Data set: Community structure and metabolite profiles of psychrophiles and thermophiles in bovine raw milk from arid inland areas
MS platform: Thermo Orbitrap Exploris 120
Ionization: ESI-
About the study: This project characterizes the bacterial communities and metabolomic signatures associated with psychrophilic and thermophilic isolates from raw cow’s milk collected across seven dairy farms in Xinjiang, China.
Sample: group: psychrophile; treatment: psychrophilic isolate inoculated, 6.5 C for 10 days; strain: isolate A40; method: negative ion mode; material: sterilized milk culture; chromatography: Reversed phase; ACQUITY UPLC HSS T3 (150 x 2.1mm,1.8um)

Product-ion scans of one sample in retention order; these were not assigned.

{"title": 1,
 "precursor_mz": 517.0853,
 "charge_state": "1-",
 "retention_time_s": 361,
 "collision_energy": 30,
 "data": [[138.0057, 53], [347.0131, 1000], [348.0120, 360], [349.0102, 373], [357.1607, 55], [365.2144, 57], [461.1013, 147], [462.1005, 84], [463.0994, 136], [470.2152, 60]]}

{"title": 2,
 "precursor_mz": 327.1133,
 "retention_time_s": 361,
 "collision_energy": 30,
 "data": [[87.8867, 447], [178.7211, 392], [281.2867, 1000]]}

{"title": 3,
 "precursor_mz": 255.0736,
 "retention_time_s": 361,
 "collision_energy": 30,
 "data": [[63.6486, 759], [69.8638, 817], [86.4279, 866], [177.3768, 1000], [184.2826, 855], [194.3104, 900]]}

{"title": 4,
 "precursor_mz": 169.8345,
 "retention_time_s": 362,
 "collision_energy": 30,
 "data": [[81.0646, 58], [125.0254, 182], [132.8683, 296], [134.8660, 1000], [169.8344, 364]]}

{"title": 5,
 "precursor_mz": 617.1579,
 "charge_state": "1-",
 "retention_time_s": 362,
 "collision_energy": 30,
 "data": [[93.7940, 1000], [168.0986, 886], [303.9908, 905]]}

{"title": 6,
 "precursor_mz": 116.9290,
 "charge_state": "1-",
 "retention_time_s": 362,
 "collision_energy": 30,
 "data": [[99.9261, 21], [116.9291, 1000]]}

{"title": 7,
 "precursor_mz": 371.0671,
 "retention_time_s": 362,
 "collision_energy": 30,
 "data": [[77.0076, 186], [89.0435, 160], [149.0100, 393], [213.7878, 107], [223.0293, 1000]]}

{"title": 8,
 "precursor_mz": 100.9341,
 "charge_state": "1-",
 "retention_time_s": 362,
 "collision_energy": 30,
 "data": [[73.0299, 15], [100.9341, 1000]]}

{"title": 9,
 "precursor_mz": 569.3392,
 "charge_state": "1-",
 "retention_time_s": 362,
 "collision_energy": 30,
 "data": [[283.2661, 36], [346.9200, 49], [391.1693, 45], [391.2354, 1000], [392.2391, 109]]}

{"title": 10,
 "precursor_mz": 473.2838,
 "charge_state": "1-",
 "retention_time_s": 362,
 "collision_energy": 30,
 "data": [[61.9887, 13], [82.8763, 6], [83.9515, 6], [473.2844, 1000]]}

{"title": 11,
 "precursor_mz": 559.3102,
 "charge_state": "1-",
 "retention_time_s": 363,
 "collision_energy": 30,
 "data": [[62.8612, 625], [75.3152, 591], [79.4678, 563], [84.3369, 557], [109.8520, 626], [132.9330, 618], [391.2366, 1000]]}

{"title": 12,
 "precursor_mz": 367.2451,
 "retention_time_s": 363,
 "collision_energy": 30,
 "data": [[223.9932, 1000]]}

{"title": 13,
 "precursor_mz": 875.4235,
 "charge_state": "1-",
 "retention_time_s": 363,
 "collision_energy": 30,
 "data": [[116.9290, 27], [473.2842, 1000], [474.2880, 101]]}

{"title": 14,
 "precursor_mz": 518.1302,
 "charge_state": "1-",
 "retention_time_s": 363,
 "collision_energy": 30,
 "data": [[222.2639, 484], [347.0130, 600], [348.0157, 1000], [349.0117, 662]]}

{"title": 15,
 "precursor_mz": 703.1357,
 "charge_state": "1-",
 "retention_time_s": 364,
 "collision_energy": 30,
 "data": [[152.9963, 1000], [255.2339, 956], [281.2504, 626], [283.2631, 607], [284.2689, 618], [397.0457, 910], [417.0558, 686], [457.0735, 609], [477.0740, 892], [497.0832, 680]]}

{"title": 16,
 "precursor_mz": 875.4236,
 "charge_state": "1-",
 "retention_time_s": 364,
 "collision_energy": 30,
 "data": [[116.9294, 133], [117.9300, 25], [149.0127, 27], [310.1009, 22], [473.2844, 1000], [473.3712, 42], [474.2873, 691], [475.2913, 174]]}

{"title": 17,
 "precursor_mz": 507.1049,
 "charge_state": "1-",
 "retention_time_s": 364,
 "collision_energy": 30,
 "data": [[329.0023, 52], [347.0107, 41], [461.0996, 1000], [462.1006, 164]]}

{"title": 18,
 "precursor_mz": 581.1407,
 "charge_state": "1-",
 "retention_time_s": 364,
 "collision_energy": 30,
 "data": [[63.7738, 917], [112.3409, 1000], [303.2668, 970]]}

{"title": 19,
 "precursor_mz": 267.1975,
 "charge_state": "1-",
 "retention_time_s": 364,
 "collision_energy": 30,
 "data": [[56.5266, 28], [61.9977, 30], [92.5214, 26], [127.2181, 25], [169.5932, 28], [194.5166, 25], [223.2083, 40], [264.5784, 27], [267.1978, 1000]]}

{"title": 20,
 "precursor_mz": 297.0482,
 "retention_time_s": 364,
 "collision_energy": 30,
 "data": [[80.0121, 110], [126.1591, 102], [149.0104, 201], [264.9873, 194], [281.0168, 384], [297.0483, 1000]]}

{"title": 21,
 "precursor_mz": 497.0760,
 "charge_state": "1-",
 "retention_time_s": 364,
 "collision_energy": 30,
 "data": [[94.9814, 47], [100.9342, 37], [274.8824, 71], [329.0016, 30], [346.9193, 20], [347.0145, 60], [461.0139, 24], [461.0997, 1000], [461.1851, 28], [462.1021, 158]]}

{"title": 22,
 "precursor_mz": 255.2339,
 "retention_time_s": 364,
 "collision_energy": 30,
 "data": [[191.8286, 33], [255.2337, 1000]]}

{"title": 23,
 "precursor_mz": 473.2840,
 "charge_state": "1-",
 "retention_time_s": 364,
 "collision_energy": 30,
 "data": [[52.6995, 1000], [67.4732, 584], [81.9138, 642], [97.6198, 646], [124.5414, 523], [247.1542, 583], [431.1939, 581]]}

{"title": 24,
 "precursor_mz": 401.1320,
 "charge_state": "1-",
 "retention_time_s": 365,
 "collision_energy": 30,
 "data": [[251.0241, 51], [269.0347, 1000], [270.0355, 84], [287.0455, 27]]}

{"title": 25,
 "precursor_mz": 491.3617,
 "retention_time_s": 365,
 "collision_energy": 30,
 "data": [[433.2650, 1000], [434.2670, 138]]}

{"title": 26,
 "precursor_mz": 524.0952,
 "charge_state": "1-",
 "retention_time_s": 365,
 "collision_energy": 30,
 "data": [[61.9886, 1000], [130.0717, 49], [152.8147, 45], [358.1775, 61], [391.2360, 743], [392.2378, 168]]}

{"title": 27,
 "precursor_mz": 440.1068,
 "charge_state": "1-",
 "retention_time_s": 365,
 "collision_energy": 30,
 "data": [[106.9403, 58], [122.0594, 60], [269.0348, 1000], [270.0359, 566], [271.0334, 417], [271.0619, 69], [272.0351, 134], [281.2506, 341], [303.0887, 84], [381.2350, 274]]}

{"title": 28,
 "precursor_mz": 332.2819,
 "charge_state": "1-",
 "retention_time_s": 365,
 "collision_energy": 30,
 "data": [[89.0216, 855], [133.0143, 1000]]}

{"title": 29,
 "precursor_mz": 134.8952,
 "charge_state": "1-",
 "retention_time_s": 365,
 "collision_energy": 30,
 "data": [[134.0480, 10], [134.8680, 45], [134.8953, 1000], [134.9169, 7], [134.9223, 7], [134.9397, 6]]}

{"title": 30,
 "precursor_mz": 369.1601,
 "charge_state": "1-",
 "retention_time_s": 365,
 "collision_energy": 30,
 "data": [[73.3152, 842], [100.3801, 1000]]}

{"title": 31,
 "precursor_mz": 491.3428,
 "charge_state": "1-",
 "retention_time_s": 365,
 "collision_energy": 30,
 "data": [[433.2650, 1000], [434.2657, 145]]}

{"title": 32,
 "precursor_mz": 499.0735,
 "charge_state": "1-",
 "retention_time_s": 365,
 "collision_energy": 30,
 "data": [[157.9072, 614], [179.8440, 610], [303.2338, 846], [330.1955, 605], [352.0620, 621], [461.1028, 863], [463.1020, 1000], [464.1052, 674]]}

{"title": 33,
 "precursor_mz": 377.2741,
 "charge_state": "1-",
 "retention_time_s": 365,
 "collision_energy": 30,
 "data": [[101.9618, 1000], [108.9238, 698], [156.1958, 707], [181.1920, 950], [324.8711, 793]]}

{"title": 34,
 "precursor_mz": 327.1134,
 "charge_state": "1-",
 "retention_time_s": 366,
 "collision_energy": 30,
 "data": [[76.9294, 480], [122.1088, 456], [281.2871, 1000]]}

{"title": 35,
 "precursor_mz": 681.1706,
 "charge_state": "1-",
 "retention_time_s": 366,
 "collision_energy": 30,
 "data": [[237.9827, 879], [368.3036, 832], [376.0588, 831], [417.0726, 845], [475.1182, 1000]]}

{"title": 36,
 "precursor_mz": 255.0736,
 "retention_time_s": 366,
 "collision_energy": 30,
 "data": [[99.9168, 784], [107.1777, 1000], [128.3276, 802], [209.8793, 875]]}

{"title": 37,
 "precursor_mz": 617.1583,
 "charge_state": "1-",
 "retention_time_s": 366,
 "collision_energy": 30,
 "data": [[216.2284, 680], [225.8184, 724], [267.0176, 682], [290.2448, 855], [450.8564, 859], [562.9248, 1000]]}

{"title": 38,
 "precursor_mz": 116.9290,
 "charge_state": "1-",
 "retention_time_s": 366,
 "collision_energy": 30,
 "data": [[73.0299, 5], [99.9262, 21], [116.9291, 1000]]}

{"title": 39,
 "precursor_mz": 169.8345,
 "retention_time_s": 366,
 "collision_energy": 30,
 "data": [[125.0252, 248], [132.8687, 420], [134.8662, 1000], [137.0719, 81], [151.1796, 103], [169.8347, 394]]}

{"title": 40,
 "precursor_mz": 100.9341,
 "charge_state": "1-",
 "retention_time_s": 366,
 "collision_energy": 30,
 "data": [[73.0298, 17], [100.9341, 1000]]}

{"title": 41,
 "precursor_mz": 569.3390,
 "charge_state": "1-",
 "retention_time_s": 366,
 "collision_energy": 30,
 "data": [[252.2796, 26], [372.7830, 24], [391.2353, 1000], [392.2375, 124], [523.3334, 66]]}

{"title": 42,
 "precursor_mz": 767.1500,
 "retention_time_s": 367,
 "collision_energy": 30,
 "data": [[283.2656, 708], [303.2351, 1000], [441.0538, 339], [461.0611, 360], [481.0684, 366], [503.0568, 558], [541.0916, 370], [561.0884, 359], [599.0437, 712], [713.1405, 317]]}

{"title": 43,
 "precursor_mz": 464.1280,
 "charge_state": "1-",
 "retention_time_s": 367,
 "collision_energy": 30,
 "data": [[61.9886, 1000]]}

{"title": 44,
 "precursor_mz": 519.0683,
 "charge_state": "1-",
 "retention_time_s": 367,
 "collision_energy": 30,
 "data": [[116.9291, 604], [315.9716, 556], [341.0757, 1000], [367.0941, 526]]}

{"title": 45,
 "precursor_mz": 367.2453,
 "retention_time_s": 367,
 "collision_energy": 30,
 "data": [[51.2317, 1000]]}

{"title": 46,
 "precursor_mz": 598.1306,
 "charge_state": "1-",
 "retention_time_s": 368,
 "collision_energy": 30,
 "data": [[81.4604, 540], [551.3123, 1000]]}

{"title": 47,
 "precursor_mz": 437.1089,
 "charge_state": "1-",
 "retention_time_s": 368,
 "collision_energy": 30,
 "data": [[60.0914, 23], [106.0537, 24], [116.9288, 42], [152.9962, 39], [269.0348, 1000], [270.0354, 67], [401.1350, 76]]}

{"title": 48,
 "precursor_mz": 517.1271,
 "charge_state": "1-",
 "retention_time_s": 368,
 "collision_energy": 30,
 "data": [[197.0027, 216], [317.8253, 224], [347.0117, 1000], [348.0132, 271], [349.0097, 359], [434.3380, 243], [461.1055, 227]]}

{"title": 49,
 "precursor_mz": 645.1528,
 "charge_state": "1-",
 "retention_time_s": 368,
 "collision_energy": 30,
 "data": [[399.0823, 668], [459.0986, 1000], [475.1225, 585], [625.7353, 690]]}

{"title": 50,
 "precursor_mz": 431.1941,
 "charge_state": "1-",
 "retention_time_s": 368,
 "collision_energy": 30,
 "data": [[162.9165, 150], [177.9041, 70], [178.9125, 276], [228.1370, 61], [413.1841, 203], [431.1943, 1000]]}

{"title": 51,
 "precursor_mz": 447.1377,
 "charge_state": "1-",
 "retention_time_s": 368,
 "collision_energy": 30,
 "data": [[269.0348, 1000], [270.0351, 73], [287.0450, 28], [401.1331, 45]]}

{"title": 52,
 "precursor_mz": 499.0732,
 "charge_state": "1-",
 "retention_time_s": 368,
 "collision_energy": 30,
 "data": [[72.0109, 706], [243.9022, 666], [431.8645, 864], [462.1027, 1000], [463.1000, 789]]}

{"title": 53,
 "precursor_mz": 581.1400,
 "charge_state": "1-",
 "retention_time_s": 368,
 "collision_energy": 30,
 "data": [[116.9291, 281], [141.8938, 118], [295.0570, 260], [315.0631, 217], [335.0712, 311], [355.0756, 1000], [375.0834, 313], [381.8805, 125], [392.7470, 135], [395.0921, 155]]}

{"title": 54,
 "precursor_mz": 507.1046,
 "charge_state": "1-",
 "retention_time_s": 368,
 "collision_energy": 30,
 "data": [[109.8428, 30], [176.0136, 39], [313.3507, 33], [329.0029, 64], [345.8171, 32], [461.0991, 1000], [462.0992, 189], [477.7334, 36]]}

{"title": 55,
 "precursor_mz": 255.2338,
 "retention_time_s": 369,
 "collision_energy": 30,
 "data": [[73.0451, 6], [255.2337, 1000]]}

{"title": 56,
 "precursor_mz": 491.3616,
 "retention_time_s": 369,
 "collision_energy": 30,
 "data": [[433.2648, 1000], [434.2665, 124]]}

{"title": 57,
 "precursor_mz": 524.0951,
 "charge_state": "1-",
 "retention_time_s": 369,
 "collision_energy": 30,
 "data": [[60.9117, 47], [61.9886, 1000], [77.0490, 44], [108.0833, 53], [116.9286, 54], [390.9680, 53], [391.2363, 725], [392.2378, 294], [469.2144, 61], [506.2180, 49]]}

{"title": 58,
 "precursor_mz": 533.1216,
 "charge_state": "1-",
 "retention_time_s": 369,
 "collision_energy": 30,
 "data": [[61.9887, 371], [201.0416, 1000], [268.9458, 230], [294.8917, 151], [347.0769, 176], [401.0439, 442], [443.0906, 219], [469.2096, 657], [474.2440, 244], [489.2690, 191]]}

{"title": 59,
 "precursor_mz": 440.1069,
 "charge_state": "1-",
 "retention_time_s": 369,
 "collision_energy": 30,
 "data": [[135.9005, 482], [269.0348, 1000], [270.0384, 776], [271.0342, 572]]}

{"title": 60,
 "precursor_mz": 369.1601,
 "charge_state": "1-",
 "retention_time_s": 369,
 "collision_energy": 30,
 "data": [[51.0787, 791], [54.9030, 766], [80.9492, 811], [137.0454, 1000], [225.0525, 908], [229.8820, 900], [271.0431, 974], [307.0669, 920]]}
